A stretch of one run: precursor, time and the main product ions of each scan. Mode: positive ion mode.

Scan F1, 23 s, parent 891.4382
112.9007 <10.15>, 136.9410 <20.97>, 155.0633 <8.92>, 173.0810 <9.43>, 189.1727 <9.86>, 217.1057 <10.56>, 433.2025 <24.87>, 477.2343 <20.87>, 792.4615 <30.27>, 793.2921 <13.45>, 793.3181 <30.28>, 793.3755 <77.39>, 842.4725 <20.80>, 842.5176 <20.80>, 850.3582 <13.93>, 858.5005 <100.00>, 866.8481 <21.10>, 873.8994 <28.24>, 875.0095 <14.13>, 877.7963 <28.31>, 882.6912 <28.39>, 882.8757 <14.20>

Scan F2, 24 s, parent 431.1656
136.9401 <33.25>, 234.9170 <37.82>, 332.8956 <27.98>, 431.1678 <100.00>

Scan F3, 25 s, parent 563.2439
120.9664 <0.74>, 136.9401 <11.79>, 202.9684 <1.67>, 218.9418 <8.26>, 234.9163 <2.28>, 284.9716 <4.20>, 300.9451 <15.43>, 316.9212 <5.82>, 366.9732 <0.90>, 367.0313 <0.59>, 382.9491 <2.30>, 383.0013 <0.92>, 398.9237 <4.42>, 464.9542 <10.47>, 465.0013 <0.89>, 465.2447 <1.15>, 480.9271 <6.07>, 554.3498 <0.65>, 563.2465 <100.00>

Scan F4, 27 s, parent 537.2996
104.1081 <0.62>, 136.9391 <1.37>, 234.9170 <0.93>, 243.0164 <2.24>, 275.0960 <0.58>, 340.9910 <1.28>, 373.1114 <0.84>, 439.1586 <0.55>, 455.1159 <0.93>, 455.1880 <12.20>, 528.8691 <0.60>, 535.5723 <0.80>, 537.3026 <100.00>

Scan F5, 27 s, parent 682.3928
176.8774 <0.97>, 233.1014 <1.67>, 425.1331 <6.77>, 425.9844 <2.26>, 426.1392 <10.76>, 633.2519 <3.67>, 633.3478 <6.43>, 644.1663 <3.70>, 679.6066 <2.85>, 682.3878 <100.00>

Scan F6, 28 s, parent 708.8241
87.0441 <25.18>, 136.9395 <59.19>, 191.1296 <37.28>, 234.9063 <10.34>, 316.9174 <84.08>, 332.8839 <24.61>, 332.9006 <36.93>, 414.8953 <68.67>, 512.8660 <76.38>, 512.9059 <45.83>, 610.8531 <100.00>, 660.3843 <17.33>, 691.4775 <88.67>

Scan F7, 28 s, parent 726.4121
191.1248 <3.97>, 589.1235 <2.32>, 726.4134 <100.00>

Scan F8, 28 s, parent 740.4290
217.0742 <2.84>, 740.4294 <100.00>

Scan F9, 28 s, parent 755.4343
155.0801 <36.16>, 369.1446 <37.20>, 425.1328 <39.91>, 427.1372 <100.00>

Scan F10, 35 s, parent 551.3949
133.0862 <2.07>, 137.0694 <2.69>, 145.1165 <2.21>, 177.1127 <4.89>, 191.1294 <2.96>, 453.1688 <100.00>, 474.1282 <2.67>, 534.1540 <6.37>, 534.3793 <2.12>, 542.8846 <15.24>, 551.3958 <53.22>

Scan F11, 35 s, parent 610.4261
116.9684 <10.28>, 134.9790 <3.71>, 195.0357 <100.00>, 196.0399 <23.46>, 387.1785 <2.00>, 415.2106 <2.16>, 432.2375 <2.24>, 601.9113 <5.10>, 610.4300 <25.61>

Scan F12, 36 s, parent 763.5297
89.0605 <1.19>, 89.0681 <1.19>, 133.0872 <2.91>, 145.1228 <4.56>, 159.1326 <1.59>, 191.1294 <2.32>, 221.1382 <1.87>, 349.1772 <7.07>, 349.2062 <3.14>, 398.2837 <3.35>, 415.2101 <3.42>, 415.2331 <1.71>, 416.2209 <7.71>, 425.1394 <7.79>, 433.2336 <1.75>, 433.2435 <6.56>, 437.1971 <26.66>, 453.1649 <40.19>, 454.1778 <3.58>, 754.9953 <1.15>, 755.0360 <9.23>, 763.5331 <100.00>

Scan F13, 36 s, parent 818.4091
119.0854 <10.78>, 135.0803 <2.83>, 281.1395 <5.00>, 387.1803 <20.62>, 404.2069 <10.22>, 415.2122 <100.00>, 432.2380 <41.14>, 818.4105 <15.17>

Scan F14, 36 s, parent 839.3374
425.1356 <20.43>, 453.1677 <100.00>, 839.3382 <10.38>

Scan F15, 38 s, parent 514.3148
83.0870 <1.00>, 100.1135 <16.69>, 119.0867 <6.73>, 135.0802 <1.60>, 247.1919 <0.62>, 259.0618 <0.54>, 281.1336 <2.49>, 380.1129 <0.65>, 415.2095 <12.24>, 453.1481 <1.07>, 454.1662 <2.89>, 497.3580 <1.10>, 512.7077 <1.39>, 514.3162 <100.00>

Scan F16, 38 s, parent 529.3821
89.0605 <8.94>, 103.0756 <2.40>, 119.0843 <8.98>, 133.0840 <6.24>, 159.1353 <4.98>, 173.1226 <1.04>, 177.1132 <3.15>, 191.1293 <3.27>, 203.1633 <4.50>, 244.2368 <9.87>, 263.1905 <1.28>, 279.1763 <1.32>, 283.1651 <5.31>, 327.1961 <4.28>, 328.2181 <4.29>, 415.2184 <14.48>, 416.2136 <17.14>, 520.8706 <27.03>, 529.3814 <100.00>

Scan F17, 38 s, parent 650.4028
119.0861 <9.83>, 135.0844 <2.05>, 203.1445 <2.51>, 219.1743 <65.38>, 281.1381 <2.33>, 387.1850 <3.29>, 415.2102 <55.27>, 432.2369 <19.26>, 437.1884 <3.30>, 650.4022 <100.00>

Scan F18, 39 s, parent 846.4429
119.0868 <12.19>, 135.0814 <4.55>, 281.1396 <9.93>, 295.1183 <2.48>, 397.2015 <2.61>, 415.2105 <100.00>, 432.2373 <35.69>, 846.4391 <12.27>

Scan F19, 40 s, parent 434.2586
107.0858 <3.87>, 108.0893 <2.35>, 119.0858 <49.17>, 120.0891 <31.49>, 121.0923 <8.79>, 129.0547 <2.23>, 135.0807 <17.36>, 136.0837 <12.19>, 137.0859 <4.53>, 281.1373 <2.30>, 282.1421 <5.12>, 283.1437 <7.69>, 399.2089 <2.24>, 416.2162 <3.89>, 417.2181 <100.00>

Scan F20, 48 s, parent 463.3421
59.0532 <10.47>, 87.0822 <6.35>, 89.0637 <9.11>, 119.0835 <15.75>, 120.0903 <15.55>, 121.0892 <3.75>, 135.0777 <4.62>, 145.1304 <4.10>, 147.1034 <6.88>, 189.1490 <7.03>, 205.1461 <4.88>, 247.2004 <5.35>, 342.0172 <6.30>, 407.1248 <6.87>, 417.2118 <24.34>, 418.2166 <27.51>, 445.3332 <9.58>, 446.1043 <7.19>, 446.1363 <11.99>, 454.8296 <58.59>, 454.8486 <12.10>, 463.3431 <100.00>

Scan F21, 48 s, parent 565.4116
89.0611 <3.86>, 103.0703 <2.00>, 103.0796 <2.07>, 131.1049 <2.73>, 133.0842 <4.32>, 145.1190 <2.43>, 159.1378 <3.81>, 191.1227 <6.59>, 195.0358 <14.03>, 196.0434 <2.15>, 203.1690 <5.34>, 268.9535 <5.58>, 329.0071 <3.70>, 337.2308 <1.88>, 371.0514 <26.98>, 393.2837 <2.70>, 452.1857 <2.90>, 505.3151 <6.12>, 548.3893 <3.19>, 556.8959 <16.02>, 556.9221 <2.41>, 565.4115 <100.00>

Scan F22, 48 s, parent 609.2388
116.9685 <7.79>, 195.0358 <100.00>, 609.2379 <24.63>

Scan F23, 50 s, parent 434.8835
80.9703 <2.49>, 98.9847 <31.32>, 100.9871 <2.51>, 107.0877 <2.87>, 108.0891 <1.73>, 119.0861 <14.69>, 120.0907 <8.44>, 121.0951 <2.37>, 135.0807 <3.29>, 136.0852 <5.45>, 208.9477 <6.75>, 210.9487 <26.29>, 212.9446 <9.94>, 320.9212 <18.47>, 322.9153 <36.11>, 323.9142 <2.49>, 324.9137 <15.70>, 375.1911 <2.15>, 417.2230 <23.49>, 418.2225 <17.11>, 426.3075 <3.43>, 434.8840 <100.00>

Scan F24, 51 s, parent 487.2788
59.0629 <25.90>, 59.9847 <0.59>, 73.0763 <0.87>, 195.0338 <1.42>, 293.2146 <1.74>, 427.2184 <2.10>, 469.3947 <2.20>, 470.2329 <2.20>, 487.2820 <100.00>

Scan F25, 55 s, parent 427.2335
59.0635 <31.96>, 59.9184 <1.15>, 89.0621 <1.25>, 101.0626 <1.05>, 133.0760 <0.95>, 133.0833 <0.95>, 174.1587 <0.87>, 195.0331 <0.69>, 283.1728 <1.85>, 284.1810 <2.32>, 324.3339 <1.19>, 354.1092 <0.93>, 363.3270 <1.89>, 363.3565 <1.26>, 391.3203 <0.98>, 409.3278 <1.00>, 410.2299 <0.67>, 410.2671 <0.67>, 410.2938 <1.00>, 410.3170 <13.06>, 427.2361 <100.00>

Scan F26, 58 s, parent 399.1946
83.0496 <4.67>, 119.0851 <14.43>, 129.0690 <3.14>, 175.0160 <5.03>, 199.0753 <2.35>, 227.0492 <9.93>, 235.1482 <4.24>, 283.1122 <6.43>, 287.0680 <25.12>, 299.1645 <3.41>, 313.1124 <2.95>, 343.1292 <100.00>, 399.1928 <64.60>

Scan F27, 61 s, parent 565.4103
59.0520 <2.69>, 59.0633 <2.84>, 89.0627 <3.33>, 115.1141 <3.41>, 133.0899 <3.74>, 145.1227 <2.62>, 159.1372 <4.26>, 189.1466 <2.65>, 191.1242 <3.46>, 195.0365 <4.57>, 203.1665 <2.55>, 371.0577 <5.51>, 393.0923 <2.58>, 449.1577 <3.18>, 505.1389 <2.70>, 505.3138 <8.39>, 509.2209 <3.61>, 542.3954 <4.90>, 548.2744 <3.05>, 556.9028 <21.59>, 563.5932 <3.33>, 565.4127 <100.00>

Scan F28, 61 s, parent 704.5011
57.0757 <1.63>, 101.0956 <1.62>, 119.0859 <1.76>, 133.0849 <5.90>, 177.1077 <3.22>, 191.1258 <2.98>, 205.1441 <4.63>, 272.2580 <56.25>, 336.7449 <3.95>, 687.4819 <4.23>, 687.5036 <7.06>, 695.9821 <4.26>, 704.5051 <100.00>

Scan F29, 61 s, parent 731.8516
172.9763 <12.13>, 174.9733 <3.12>, 282.9477 <6.12>, 284.9422 <7.47>, 392.9157 <4.01>, 394.9132 <10.99>, 396.9115 <5.69>, 604.8638 <2.19>, 714.8233 <100.00>, 731.8557 <14.09>

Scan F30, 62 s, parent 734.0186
172.9758 <9.63>, 174.9725 <5.70>, 282.9494 <2.65>, 284.9438 <6.45>, 286.9402 <3.32>, 394.9086 <6.51>, 396.9110 <8.40>, 716.8189 <100.00>, 734.0232 <12.19>

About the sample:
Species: Homo sapiens
Study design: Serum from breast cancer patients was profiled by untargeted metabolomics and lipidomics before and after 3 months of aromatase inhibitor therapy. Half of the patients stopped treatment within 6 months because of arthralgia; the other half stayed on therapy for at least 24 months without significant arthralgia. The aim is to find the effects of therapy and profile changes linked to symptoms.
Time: baseline
Method: positive mode
Material: serum
Treatment: before aromatase inhibitor therapy
Clinical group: no significant arthralgia, stayed on therapy
Study: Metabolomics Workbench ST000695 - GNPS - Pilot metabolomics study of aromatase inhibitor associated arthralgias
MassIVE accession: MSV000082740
